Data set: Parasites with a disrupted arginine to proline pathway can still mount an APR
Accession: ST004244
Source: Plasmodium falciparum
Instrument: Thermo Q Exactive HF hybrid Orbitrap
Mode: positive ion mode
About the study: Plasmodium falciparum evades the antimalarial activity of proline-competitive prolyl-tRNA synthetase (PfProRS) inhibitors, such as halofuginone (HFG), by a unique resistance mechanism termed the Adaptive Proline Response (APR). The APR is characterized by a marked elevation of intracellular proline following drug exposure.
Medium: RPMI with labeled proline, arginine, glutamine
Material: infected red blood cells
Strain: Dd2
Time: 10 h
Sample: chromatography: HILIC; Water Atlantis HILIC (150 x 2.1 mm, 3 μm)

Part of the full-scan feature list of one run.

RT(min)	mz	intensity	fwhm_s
5.60	792.552	1.3e6	4
5.60	195.087	5.3e5	3
5.60	204.086	2.6e6	2
5.60	186.076	1.2e6	2
5.60	216.085	1.0e6	3
5.61	794.568	1.3e6	3
5.61	722.510	1.0e6	3
5.61	168.065	4.8e5	1
5.62	796.584	6.4e5	3
5.62	782.604	1.0e6	3
5.63	728.558	2.0e6	3
5.63	186.076	1.4e6	3
5.63	204.086	2.7e6	3
5.63	730.573	2.3e6	3
5.63	754.572	1.9e6	4
5.63	158.027	1.9e6	5
5.63	360.361	1.7e6	4
5.63	138.055	9.7e5	3
5.63	168.065	4.7e5	3
5.64	141.000	7.1e5	3
5.65	244.079	2.9e6	3
5.65	726.542	1.8e6	3
5.65	738.505	1.2e6	4
5.65	82.279	4.9e5	4
5.65	205.068	1.2e6	2
5.65	226.093	7.9e5	4
5.65	118.065	6.0e5	2
5.66	100.075	2.3e6	2
5.66	136.062	1.5e6	2
5.67	198.185	3.7e6	4
5.67	700.526	8.0e5	3
5.68	124.087	3.0e6	2
5.68	186.076	9.3e5	2
5.68	746.569	4.0e6	3
5.68	244.079	3.2e6	5
5.68	136.062	1.9e6	2
5.68	205.068	1.5e6	2
5.68	118.065	7.6e5	6
5.69	732.552	4.2e5	3
5.70	172.133	4.9e5	6
5.70	141.000	6.2e5	1
5.70	74.096	4.1e5	5
5.71	79.836	7.6e5	3
5.71	172.133	4.7e5	2
5.72	714.505	7.5e5	4
5.72	577.518	5.4e5	4
5.72	79.612	4.0e5	4
5.73	205.068	1.5e6	4
5.74	100.075	2.5e6	2
5.74	141.000	6.4e5	2
5.74	704.558	4.7e5	3
5.75	141.000	6.7e5	1
5.75	690.505	9.3e5	3
5.75	205.068	8.5e5	4
5.76	124.087	2.9e6	4
5.76	692.521	4.3e5	3
5.77	186.221	1.7e6	1
5.77	172.133	6.0e5	3
5.78	158.027	2.4e6	7
5.78	141.000	9.1e5	4
5.79	263.073	1.9e6	8
5.79	328.320	1.4e6	5
5.79	202.216	6.3e5	2
5.80	788.541	2.8e6	5
5.80	187.225	2.1e6	1
5.80	790.559	6.8e5	5
5.80	374.341	5.0e5	7
5.80	786.526	4.3e5	6
5.80	100.075	2.9e6	4
5.82	244.079	1.6e6	1
5.82	118.065	8.0e5	16
5.83	165.113	4.4e5	5
5.83	299.161	8.7e5	3
5.83	314.304	7.3e5	7
5.84	204.086	9.8e5	8
5.84	172.133	7.1e5	3
5.84	74.096	6.2e5	7
5.84	124.087	3.3e6	6
5.85	244.263	1.7e6	2
5.85	368.424	1.1e6	5
5.85	197.173	4.6e5	19
5.85	346.309	2.8e6	6
5.87	228.268	4.5e5	8
5.87	187.225	2.2e6	1
5.87	615.178	1.2e6	6
5.87	286.310	5.7e5	7
5.88	158.027	1.9e6	4
5.88	244.263	1.8e6	2
5.89	388.253	9.7e5	5
5.89	195.088	8.0e5	22
5.90	197.173	4.5e5	5
5.91	141.000	7.1e5	2
5.91	172.133	7.0e5	5
5.92	330.299	6.8e5	7
5.92	242.284	1.2e6	5
5.93	74.096	6.7e5	8
5.93	130.159	5.5e5	1
5.93	124.087	3.2e6	6
5.93	258.278	9.2e5	6
5.93	376.356	4.7e5	9
5.94	196.169	3.4e6	19
5.94	100.075	3.1e6	3
5.96	230.193	5.3e5	6
5.96	100.075	3.2e6	1
5.96	302.304	2.7e6	6
5.96	130.159	2.4e6	2
5.96	318.278	1.9e6	6
5.96	272.294	1.1e6	8
5.96	312.362	1.1e6	5
5.96	202.216	7.6e5	8
5.96	330.336	6.4e5	6
5.96	304.284	5.8e5	16
5.96	200.237	5.0e5	8
5.96	634.406	4.7e5	4
5.97	216.085	1.3e6	7
5.98	158.027	2.4e6	6
5.98	141.000	8.3e5	4
5.98	100.075	3.2e6	7
5.98	430.388	1.7e6	4
5.99	197.173	4.6e5	5
6.00	348.325	3.3e6	7
6.00	222.221	5.0e5	5
6.00	188.228	4.1e5	7
6.01	158.027	2.2e6	2
6.01	141.000	7.6e5	3
6.02	124.087	3.0e6	1
6.02	230.247	1.6e6	5
6.02	284.330	1.6e6	4
6.02	214.253	1.5e6	3
6.02	608.391	9.6e5	4
6.02	370.367	4.5e5	4
6.03	144.982	7.2e5	4
6.03	74.096	6.8e5	2
6.03	182.190	4.0e5	9
6.03	244.263	1.6e6	4
6.03	172.133	7.6e5	3
6.03	368.351	5.8e5	4
6.04	402.357	9.9e5	5
6.04	231.170	6.1e5	7
6.05	124.087	2.9e6	2
6.05	196.169	3.3e6	3
6.06	124.087	2.8e6	3
6.06	141.000	6.6e5	2
6.07	172.133	6.7e5	6
6.07	342.336	6.6e5	4
6.07	580.300	6.5e5	3
6.07	217.154	1.1e6	7
6.07	74.096	6.2e5	1
6.09	320.294	2.7e6	5
6.09	158.027	2.0e6	2
6.09	216.085	1.1e6	8
6.09	141.000	7.5e5	2
6.10	554.286	4.0e6	3
6.10	74.096	6.2e5	2
6.11	224.112	4.5e5	6
6.12	131.162	3.1e6	7
6.12	552.269	1.2e6	3
6.12	187.225	2.7e6	1
6.13	100.075	3.0e6	2
6.13	158.027	2.0e6	2
6.13	141.000	7.2e5	3
6.14	203.139	1.4e6	2
6.14	306.242	4.4e5	5
6.14	246.094	1.2e6	7
6.14	528.271	7.6e5	3
6.14	432.279	7.0e5	4
6.16	100.075	3.2e6	2
6.16	141.000	6.5e5	1
6.16	172.133	6.3e5	1
6.16	197.173	5.2e5	8
6.16	124.087	2.7e6	5
6.16	203.139	2.2e6	1
6.16	506.287	5.8e5	3
6.17	216.085	1.0e6	2
6.18	141.000	6.6e5	2
6.19	187.225	2.6e6	4
6.19	482.287	7.8e5	3
6.19	74.096	7.2e5	5
6.19	172.133	6.0e5	6
6.19	100.075	3.2e6	3
6.19	203.139	2.9e6	4
6.19	228.268	7.4e5	4
6.19	652.381	4.5e5	5
6.19	124.087	2.6e6	2
6.19	102.128	4.6e5	4
6.19	197.173	4.5e5	4
6.22	365.104	5.8e5	5
6.22	223.107	6.5e5	5
6.23	144.982	2.2e6	2
6.23	158.027	2.2e6	5
6.23	146.980	9.3e5	2
6.23	141.000	7.3e5	5
6.25	292.226	7.1e5	5
6.26	144.982	3.2e6	5
6.26	187.225	2.4e6	2
6.27	100.075	3.3e6	1
6.27	124.087	2.4e6	3
6.27	197.173	4.7e5	7
6.28	158.027	1.9e6	2
6.28	152.070	7.5e5	2
